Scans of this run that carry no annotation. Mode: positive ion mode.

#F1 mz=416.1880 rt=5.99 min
402.155	5
386.157	8
385.148	23
384.146	100
368.150	5
367.139	9
366.136	30
356.152	5
350.139	5
340.155	5
338.141	6
323.130	5
310.144	5
298.109	7
258.121	5
257.118	16
255.102	5
243.102	11
229.124	6
227.108	8
226.072	10
225.092	5
208.060	5
201.092	26
199.113	12
198.101	5
197.097	27
183.081	5
177.092	6
171.117	5
169.066	5
165.055	9
112.040	6
111.020	5
110.022	5
102.034	6

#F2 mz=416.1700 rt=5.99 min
384.146	14
298.108	6
257.118	8
251.107	9
229.124	6
227.108	15
226.099	8
225.093	20
223.112	7
211.075	7
201.092	19
200.116	7
199.111	36
198.102	28
197.097	100
187.075	7
184.086	7
183.081	22
181.103	7
177.092	7
171.117	22
171.081	14
170.109	16
170.073	27
169.102	19
169.065	39
165.055	15
159.081	7
157.101	17
156.094	14
155.085	8
143.086	22
142.078	7
125.024	7
124.039	10
112.039	8

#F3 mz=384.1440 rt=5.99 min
209.097	9
199.114	25
198.103	23
197.096	31
185.094	10
184.090	12
183.081	32
181.102	17
179.088	15
178.078	8
171.118	20
171.075	21
170.110	16
170.074	89
169.101	27
169.066	12
167.086	12
166.076	25
165.071	18
159.081	10
158.073	8
157.098	13
156.095	65
155.085	44
154.079	37
153.069	15
152.063	8
145.066	9
143.086	30
142.078	100
141.071	82
131.088	8
129.070	32
128.065	14
128.058	13
105.071	10

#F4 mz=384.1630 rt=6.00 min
370.163	6
369.155	17
368.153	84
367.174	3
367.141	29
366.166	3
366.136	100
364.182	3
357.154	3
356.152	14
352.156	14
351.665	3
351.150	7
350.143	30
345.057	4
343.071	3
341.144	4
340.162	3
339.126	3
338.141	7
334.148	5
328.156	3
325.147	3
324.159	5
323.132	7
310.146	4
302.145	8
282.115	3
243.104	10
230.127	3
227.109	8
199.113	4
197.094	3
189.094	3
171.083	6
142.052	3

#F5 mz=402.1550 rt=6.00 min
402.158	13
386.159	14
385.150	26
384.148	100
367.140	9
366.137	28
356.154	7
339.126	5
338.140	6
324.163	3
323.130	3
311.149	3
310.147	6
299.114	4
298.111	7
283.100	3
244.108	6
243.104	29
228.110	3
227.109	11
226.072	4
225.093	6
215.109	7
208.063	3
200.116	3
199.113	7
198.101	5
197.097	16
187.077	14
171.119	10
170.075	3
165.055	3
157.103	3
143.086	6
124.040	4
112.040	4

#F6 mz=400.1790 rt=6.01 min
340.155	21
323.129	50
322.145	23
295.134	20
277.119	18
267.103	20
255.102	20
252.110	31
251.108	100
249.091	20
239.107	37
237.091	21
233.097	19
227.107	27
225.092	38
223.113	49
211.112	20
209.097	27
199.112	59
198.102	32
197.097	86
195.082	23
184.088	20
181.101	24
171.117	42
171.080	18
170.073	20
170.046	20
169.101	38
156.094	25
154.049	22
152.035	26
147.080	27
143.085	45
136.039	22
124.003	19

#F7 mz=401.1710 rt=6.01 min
387.166	13
386.162	56
385.183	4
385.149	20
384.183	11
384.148	85
383.171	72
382.167	24
371.171	5
370.163	34
369.155	100
368.152	60
366.137	12
353.157	5
352.161	6
352.150	14
352.128	5
351.144	62
350.141	32
342.166	9
341.161	44
340.157	33
334.146	7
325.167	6
324.159	10
324.134	4
323.148	23
323.128	5
322.147	20
321.133	10
320.130	6
251.112	5
250.107	6
236.093	5
226.073	6
199.114	4

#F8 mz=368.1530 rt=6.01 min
368.151	100
351.143	17
351.124	10
350.141	64
340.156	26
333.113	11
332.131	16
324.158	9
323.131	15
322.146	34
322.111	11
320.129	10
307.133	16
305.118	16
304.134	13
289.125	15
279.102	12
277.123	13
267.103	38
266.095	9
255.102	18
251.108	28
249.093	10
239.108	24
237.092	10
227.107	12
225.093	24
223.113	13
209.096	9
199.113	34
197.098	15
188.057	10
170.046	25
154.050	10
152.034	20
147.081	15

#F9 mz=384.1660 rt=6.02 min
251.107	28
249.092	17
239.108	13
237.093	12
235.113	12
229.123	13
228.112	27
227.108	82
223.112	15
211.112	25
210.103	18
209.096	13
201.128	62
200.119	41
199.113	100
197.097	19
193.102	11
185.097	32
184.089	15
183.117	16
181.103	19
173.096	20
172.088	25
171.117	27
171.081	64
170.073	19
168.094	11
167.086	11
161.096	12
159.080	15
157.100	16
156.093	26
147.082	17
145.102	11
143.085	39
131.086	11

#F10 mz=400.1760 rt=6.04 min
400.178	100
386.162	6
385.184	2
384.181	10
383.167	11
382.167	36
371.169	5
370.166	21
369.155	16
368.152	61
366.171	2
364.156	2
354.169	2
353.158	3
352.155	14
351.141	11
350.141	33
342.169	4
341.160	6
340.156	25
334.146	7
332.129	2
325.162	2
324.160	8
323.148	4
323.130	3
322.145	16
321.133	2
320.129	5
306.150	3
305.119	1
304.135	3
250.109	4
236.093	5
227.108	2
199.113	2

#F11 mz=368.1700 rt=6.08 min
352.152	66
351.139	18
350.137	67
340.153	21
332.129	18
324.160	26
323.128	30
322.144	50
310.149	21
307.132	30
304.134	33
292.133	45
289.119	18
274.121	34
269.116	27
268.107	22
267.102	61
255.103	20
251.105	55
249.092	20
239.107	46
237.093	21
227.107	91
225.091	35
223.111	21
211.111	22
209.096	24
201.127	23
200.116	25
199.111	100
197.096	24
171.117	27
171.080	42
170.044	25
152.033	27
147.080	59

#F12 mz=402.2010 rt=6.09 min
235.115	18
209.097	23
199.114	69
195.118	20
185.095	27
184.090	72
181.103	35
171.119	55
171.082	45
169.067	29
167.085	35
166.079	52
165.072	51
160.085	19
159.082	50
158.073	23
157.101	34
156.095	89
155.087	25
153.070	20
147.082	28
145.066	24
144.093	18
143.087	100
142.079	30
141.071	29
135.046	40
131.086	21
129.071	39
128.064	60
121.066	22
119.087	49
119.050	21
115.055	19
105.071	21
102.056	23

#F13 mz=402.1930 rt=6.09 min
402.194	100
388.178	2
386.190	2
386.162	4
385.185	7
384.183	29
372.173	2
371.172	15
370.167	52
367.171	2
366.172	7
354.169	6
353.159	9
352.157	34
343.175	2
342.173	7
335.149	5
335.130	2
334.146	16
325.164	3
324.162	15
322.145	6
306.150	6
305.138	3
305.120	2
304.135	7
291.140	4
276.140	2
259.135	3
238.110	2
236.093	6
231.141	2
227.108	3
203.109	2
201.129	2
199.113	3

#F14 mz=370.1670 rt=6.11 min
223.114	14
210.100	17
200.119	15
199.114	24
193.100	15
191.087	24
185.095	20
181.101	18
179.085	22
171.116	14
171.079	44
167.083	15
166.078	30
165.074	19
159.081	25
158.078	18
157.100	15
156.094	71
155.085	35
154.074	13
153.071	16
147.080	17
145.066	22
143.086	45
142.079	40
141.069	27
131.084	21
129.069	26
128.061	31
119.086	49
117.069	21
115.052	17
111.039	25
109.102	19
105.071	17
102.035	100

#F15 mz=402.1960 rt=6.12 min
371.171	11
370.168	36
353.158	13
352.156	52
342.171	22
335.131	17
334.145	19
325.166	12
324.163	45
322.145	13
307.134	11
306.151	25
304.135	22
291.140	11
279.140	11
263.107	11
259.135	27
251.108	17
239.134	12
236.093	44
235.115	12
228.112	12
227.108	55
224.092	13
223.114	14
209.096	15
203.108	21
201.128	19
200.116	17
199.113	100
181.102	11
171.118	16
171.082	31
170.046	15
147.081	31
143.086	27

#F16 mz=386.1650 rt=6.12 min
251.106	8
227.106	17
210.102	9
201.128	8
199.111	21
197.094	8
186.102	10
185.096	29
181.097	14
179.083	10
173.094	13
172.087	29
171.117	25
171.080	68
167.083	8
166.076	9
165.070	39
159.081	17
157.099	20
156.093	37
155.089	9
155.083	16
153.069	11
145.099	8
145.063	27
144.090	13
143.085	100
142.077	22
141.069	21
133.064	13
131.086	17
129.070	26
129.062	10
128.062	69
117.069	7
105.068	7

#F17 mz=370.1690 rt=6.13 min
370.166	100
354.165	1
353.157	5
352.154	17
351.135	1
343.171	1
339.146	2
338.149	1
338.139	3
335.141	1
334.143	3
325.166	1
324.166	1
324.159	2
322.143	1
321.131	2
320.130	5
310.142	2
309.146	1
294.111	1
292.134	4
274.131	1
236.092	1
228.115	1
227.109	2
205.145	1
203.128	2
199.111	4
187.134	4
185.117	3
169.123	3
167.106	2
151.112	1
133.103	1
127.110	3
109.103	2

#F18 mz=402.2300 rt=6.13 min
386.158	14
370.166	37
353.158	17
352.155	47
342.170	19
335.131	18
334.145	21
325.164	14
324.160	54
322.144	14
307.133	14
306.150	27
304.134	24
289.127	14
263.143	14
263.107	14
259.133	29
251.107	13
236.093	43
228.110	11
227.107	59
224.092	12
223.111	15
209.097	16
203.107	33
201.126	23
200.117	21
199.112	100
181.102	12
171.117	19
171.081	31
170.045	18
147.081	29
143.086	33
127.039	15
102.034	14

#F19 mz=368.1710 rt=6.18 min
209.095	41
208.086	36
203.085	33
197.096	49
196.086	32
195.080	36
193.101	45
190.078	45
184.086	35
183.080	47
182.072	35
181.101	30
181.065	30
180.094	33
179.085	82
178.078	86
171.081	44
169.099	44
169.064	40
168.091	36
167.084	41
166.075	80
165.069	100
158.071	29
157.100	32
156.093	79
155.085	73
154.076	74
153.070	53
143.085	61
142.077	46
141.070	74
129.069	65
128.062	68
119.085	46
117.069	46

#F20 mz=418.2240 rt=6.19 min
323.127	14
251.106	38
249.089	14
241.122	15
239.106	20
237.090	14
227.107	43
223.111	29
217.085	100
211.110	18
209.095	20
201.126	19
200.116	22
199.111	85
197.094	16
195.116	16
185.094	16
184.087	23
183.117	15
181.100	19
180.092	13
172.120	13
171.116	41
171.080	35
169.100	13
166.077	12
165.069	13
165.053	12
159.080	19
157.100	12
156.092	20
147.080	27
143.085	55
131.085	14
119.085	17
119.049	13

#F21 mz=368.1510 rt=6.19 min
368.148	100
353.153	1
352.150	3
351.139	5
351.120	1
350.137	19
341.155	1
340.152	2
339.139	1
338.138	3
333.130	1
333.110	1
332.127	2
325.160	1
324.157	2
322.140	2
321.131	1
320.127	4
310.142	1
307.148	1
307.129	1
306.146	2
292.133	3
269.115	1
267.101	1
251.106	1
227.105	1
225.091	1
199.111	2
170.043	1

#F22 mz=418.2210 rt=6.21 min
402.180	5
401.177	29
400.174	100
388.165	4
387.161	18
386.158	66
383.166	13
382.163	49
370.159	10
369.151	24
368.148	82
358.163	10
352.147	5
351.139	14
351.119	4
350.138	49
341.156	7
340.153	30
338.136	3
332.126	7
329.137	12
323.145	5
323.124	4
322.143	19
320.127	12
297.111	11
292.132	5
269.115	3
259.132	10
251.107	3
250.106	4
236.091	4
227.106	13
226.070	8
203.106	4
199.110	12

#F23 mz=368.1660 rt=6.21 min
352.153	48
351.141	25
351.122	26
350.137	100
340.154	46
332.127	39
323.128	28
322.143	61
320.128	26
307.132	38
305.116	22
304.132	34
292.133	22
289.120	33
279.136	22
279.101	23
277.122	29
269.118	29
268.106	23
267.101	83
255.103	21
251.106	70
249.094	21
241.121	24
239.106	61
227.107	55
225.091	48
223.112	27
211.111	22
199.111	86
197.096	34
188.055	21
171.116	23
170.044	58
152.034	45
147.080	59

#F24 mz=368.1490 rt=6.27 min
368.151	100
352.152	1
351.141	6
351.120	1
350.140	19
341.158	1
340.156	2
333.133	1
333.113	1
332.130	2
324.160	2
323.129	1
322.145	2
320.129	1
307.133	1
306.148	1
305.117	1
267.102	1
255.103	1
251.107	1
225.092	1
199.113	1
170.045	1

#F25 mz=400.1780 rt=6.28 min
340.156	19
324.132	16
323.130	48
322.147	27
295.134	18
279.104	24
277.122	18
267.103	22
252.110	24
251.109	100
249.130	15
249.092	17
239.108	35
237.093	17
233.096	23
227.107	19
225.093	21
223.113	41
221.097	18
211.113	17
209.096	21
199.113	36
198.103	17
197.097	44
195.118	17
195.081	19
181.101	16
171.118	25
170.045	17
169.102	27
154.050	24
152.035	26
147.081	25
143.086	27
136.040	24
124.004	19

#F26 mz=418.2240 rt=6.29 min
402.179	5
401.176	30
400.174	100
387.161	16
386.158	62
383.164	15
382.163	58
370.155	6
369.151	25
368.148	95
364.152	4
359.167	7
358.164	24
352.145	4
351.140	17
350.137	68
341.155	9
340.153	36
332.126	6
329.136	4
323.146	5
323.128	5
322.142	23
320.126	9
297.111	4
259.132	4
251.105	4
250.107	4
236.090	4
227.106	9
226.070	20
211.110	4
203.106	6
201.127	5
199.111	4
193.120	7

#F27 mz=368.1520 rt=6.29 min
368.149	100
351.124	15
350.138	63
340.153	23
332.126	16
324.154	10
323.128	18
322.141	32
322.107	13
307.132	21
305.116	14
304.132	16
292.136	11
289.119	10
279.137	10
279.100	17
269.118	9
267.101	40
255.100	12
251.107	28
249.091	10
241.120	9
239.105	23
237.090	9
227.108	14
225.089	15
223.111	12
211.110	12
199.111	34
197.095	12
188.054	11
175.075	9
171.080	10
170.044	25
152.033	19
147.079	14

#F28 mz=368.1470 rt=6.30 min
368.145	100
350.135	66
340.151	17
332.120	17
322.138	33
320.124	19
310.176	26
310.140	14
305.113	14
304.126	12
292.130	16
279.098	15
274.118	21
268.105	13
267.099	44
255.098	18
252.103	13
251.104	36
249.089	13
239.103	21
235.111	12
227.103	25
225.089	22
221.094	13
211.110	14
209.094	20
200.113	14
199.110	75
171.116	15
171.079	19
170.043	26
154.048	18
152.034	15
147.078	17
143.082	13
124.001	12

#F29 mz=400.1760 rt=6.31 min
386.152	45
385.179	4
384.171	18
383.159	20
382.158	59
371.161	4
370.156	18
369.146	24
368.143	100
364.147	5
354.163	5
352.146	15
351.135	16
350.132	54
341.150	7
340.147	36
334.139	4
332.121	6
324.153	6
323.143	6
323.124	4
322.138	30
320.120	8
304.128	5
260.132	4
259.128	27
250.103	8
236.090	4
231.135	8
228.106	8
227.103	44
200.111	7
199.108	39
165.088	5
152.080	7
151.072	4

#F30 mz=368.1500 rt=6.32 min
251.102	56
249.090	42
239.103	33
237.089	30
231.112	36
227.106	26
225.088	56
223.106	54
221.093	43
216.087	28
209.091	38
199.107	100
197.091	31
195.113	31
193.095	31
185.095	39
184.084	62
183.114	37
183.076	37
181.099	53
180.091	28
171.114	46
171.076	77
169.097	28
168.092	28
166.074	60
165.066	51
156.091	100
155.084	31
152.031	25
147.077	33
143.083	98
129.069	42
122.021	41
119.085	42
105.069	35

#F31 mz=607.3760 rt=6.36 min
395.263	2
379.242	2
378.239	8
353.219	4
351.247	5
350.244	21
336.192	4
322.213	3
311.179	4
310.176	20
308.197	9
284.187	2
283.185	20
282.182	100
253.191	5
241.155	5
237.160	4
226.200	2
225.196	16
215.139	4
213.161	3
210.132	2
209.128	13
187.145	3
185.128	10
182.136	5
181.134	42
169.097	7
157.134	14
154.158	4
153.139	4
142.123	2
141.102	8
126.091	3
112.112	6
102.034	3

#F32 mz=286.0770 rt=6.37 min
268.060	2
258.076	4
256.061	3
245.059	2
244.056	16
243.268	2
243.225	2
243.189	3
243.053	100
240.066	3
228.066	2
216.062	1
215.058	8
212.071	3
202.050	2
188.066	1
187.063	8
160.071	5
159.068	38
131.073	2
130.065	1

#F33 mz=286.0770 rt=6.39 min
244.057	3
243.054	18
215.058	4
212.071	1
200.071	1
188.066	1
187.063	11
186.055	4
175.062	1
174.054	2
173.047	1
160.071	13
159.178	2
159.068	100
158.060	3
147.068	1
146.060	2
143.073	1
142.065	1
141.058	1
132.076	2
131.073	22
130.065	18
117.057	2

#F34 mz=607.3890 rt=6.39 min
591.376	12
590.373	43
589.369	98
581.391	11
580.388	39
579.385	100
563.358	11
562.357	24
537.343	4
534.363	7
506.332	9
496.302	7
495.298	31
494.296	98
491.322	9
476.286	8
467.301	7
466.301	17
450.280	5
449.281	4
449.266	4
424.261	9
423.259	28
395.263	8
394.253	10
393.248	37
381.246	12
381.208	5
378.236	12
322.212	23
311.177	6
310.175	18
286.066	6
282.179	8
253.191	14
185.129	5

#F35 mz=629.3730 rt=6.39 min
601.367	21
586.342	21
557.343	100
500.315	20
286.070	27

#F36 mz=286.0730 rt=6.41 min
286.069	100
268.058	2
259.078	1
258.074	4
256.058	1
245.056	1
244.054	5
243.051	26
240.063	1
212.068	1
159.066	1

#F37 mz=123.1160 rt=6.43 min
123.117	100
121.100	3
118.063	10
108.097	3
108.055	6
107.048	3

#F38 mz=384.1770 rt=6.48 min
384.175	73
356.182	21
353.154	16
352.150	100
334.140	34
325.161	20
324.155	69
307.132	20
306.145	33
299.124	39
284.125	19
271.126	19
269.112	17
267.099	31
241.120	19
241.050	25
239.104	60
234.109	16
232.093	15
230.079	32
227.103	29
225.089	26
218.079	25
211.109	31
199.110	54
197.094	23
171.114	16
165.089	62
152.032	28
149.058	18
147.078	23
135.043	25
133.063	17
123.116	19
121.099	16
102.032	28

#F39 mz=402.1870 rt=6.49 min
402.191	58
386.185	6
386.161	1
385.183	29
384.180	100
371.168	5
370.165	20
367.171	4
366.169	15
356.184	4
354.165	2
353.157	8
352.154	31
342.171	2
341.174	2
334.144	7
324.159	6
320.175	1
319.178	3
318.678	7
318.175	24
318.143	2
309.149	2
306.147	2
302.147	2
301.143	4
299.127	2
284.127	1
269.117	3
259.133	7
234.113	2
230.082	2
227.106	3
218.081	2
199.114	2
165.090	2

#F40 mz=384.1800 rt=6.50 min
384.177	60
356.181	15
352.151	64
334.141	30
325.158	14
324.157	65
307.128	17
306.145	22
299.123	37
284.126	17
279.134	18
269.116	19
267.100	27
263.139	16
243.122	15
241.119	16
239.104	40
234.109	17
230.078	36
227.104	33
225.089	18
218.078	23
211.109	25
199.109	33
197.094	18
190.085	15
165.089	36
161.059	16
152.032	22
151.111	23
147.079	20
135.042	19
133.100	23
123.116	100
118.064	23
109.100	23

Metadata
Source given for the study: Fungus from Brazilian amazon
Mass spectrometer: Xevo G2-S QTof
Run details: method: Xevo G2-S QTof; setting: Brazilian Amazon
Data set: Metabolomic of Fungus from Brazilian amazon
Repository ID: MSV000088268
